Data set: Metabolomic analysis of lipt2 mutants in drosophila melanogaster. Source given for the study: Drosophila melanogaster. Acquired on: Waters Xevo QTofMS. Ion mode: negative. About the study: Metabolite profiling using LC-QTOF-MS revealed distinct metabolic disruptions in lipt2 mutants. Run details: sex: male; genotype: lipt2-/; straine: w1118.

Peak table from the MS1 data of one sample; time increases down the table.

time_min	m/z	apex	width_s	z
14.35	169.047	1.1e1	6	-
14.35	141.088	1.1e1	6	-
14.35	99.006	7.1e0	5	-
14.35	212.165	4.1e0	5	-
14.36	134.897	1.8e1	8	-
14.37	290.138	7.0e0	6	-
14.37	481.201	6.0e0	6	-
14.43	158.990	1.5e1	11	-
14.43	92.927	9.1e0	11	-
14.43	288.117	4.1e0	7	-
14.44	155.077	9.1e0	6	-
14.45	347.248	1.3e1	6	-
14.45	191.020	1.1e1	4	-
14.45	395.051	8.1e0	7	-
14.45	163.073	7.1e0	6	-
14.47	133.014	1.9e1	7	-
14.47	74.940	1.6e1	13	-
14.47	184.062	8.1e0	8	-
14.48	202.093	3.0e1	11	-
14.49	214.148	2.0e1	4	-
14.50	370.222	2.2e1	5	-
14.51	134.868	6.1e0	6	-
14.52	133.004	1.2e1	3	-
14.52	87.043	9.1e0	11	-
14.54	157.089	8.5e0	11	-
14.55	116.968	5.1e0	6	-
14.55	111.083	5.1e0	6	-
14.56	367.222	2.6e1	4	-
14.56	425.225	2.0e1	8	-
14.56	96.968	8.1e0	8	-
14.56	105.020	7.1e0	8	-
14.57	511.102	1.5e1	4	-
14.58	244.168	5.6e0	5	-
14.58	99.047	4.3e0	12	-
14.59	159.046	1.0e1	6	-
14.59	211.131	5.8e0	8	-
14.59	312.206	5.1e0	6	-
14.61	202.095	2.6e1	6	-
14.61	258.165	9.0e0	6	-
14.62	415.306	1.9e1	6	-
14.63	330.234	2.8e1	4	-
14.63	128.959	1.9e1	4	-
14.63	108.903	1.6e1	7	-
14.63	155.113	1.2e1	4	-
14.63	191.099	1.2e1	7	-
14.63	218.960	5.1e0	6	-
14.64	495.097	1.0e1	5	-
14.65	487.106	1.1e1	5	-
14.65	61.992	6.1e0	11	-
14.65	150.890	4.1e0	4	-
14.66	223.028	2.7e1	4	-
14.66	263.128	1.7e1	4	-
14.66	110.900	5.1e0	6	-
14.68	255.231	1.1e1	4	-
14.68	131.943	8.1e0	4	-
14.68	132.947	4.1e0	4	-
14.69	481.071	5.9e0	4	-
14.69	129.021	5.1e0	6	-
14.70	227.160	1.5e1	6	-
14.71	351.195	1.8e1	6	-
14.71	133.009	1.7e1	9	-
14.71	363.194	1.1e1	4	-
14.71	184.063	1.1e1	8	-
14.71	156.111	6.1e0	4	-
14.71	117.019	6.1e0	15	-
14.72	639.124	2.0e1	6	-
14.72	529.095	1.0e1	6	-
14.72	169.047	9.5e0	16	-
14.73	391.289	3.0e1	5	-
14.73	437.296	2.8e1	6	-
14.73	367.228	2.8e1	4	-
14.73	94.927	1.4e1	13	-
14.73	102.958	9.1e0	14	-
14.73	142.017	8.1e0	15	-
14.75	451.168	1.7e1	3	-
14.75	639.110	9.1e0	6	-
14.75	280.135	8.4e0	6	-
14.76	543.114	1.8e1	7	-
14.76	479.101	1.6e1	7	-
14.76	480.307	1.4e1	4	-
14.76	91.003	9.1e0	11	-
14.77	169.121	1.8e1	5	-
14.77	132.870	7.1e0	6	-
14.78	551.133	1.5e1	6	-
14.78	115.004	7.4e0	9	-
14.78	170.080	4.1e0	4	-
14.79	686.485	2.3e1	6	-
14.82	74.944	1.4e1	10	-
14.82	137.889	7.9e0	6	-
14.82	108.901	7.7e0	8	-
14.83	421.291	2.8e1	4	-
14.83	219.044	2.3e1	8	-
14.83	323.214	2.1e1	4	-
14.83	608.299	1.1e1	4	-
14.83	96.969	8.1e0	6	-
14.84	263.168	1.7e1	4	-
14.84	152.872	1.3e1	14	-
14.86	347.199	2.1e1	8	-
14.86	299.228	1.3e1	8	-
14.86	142.971	1.0e1	7	-
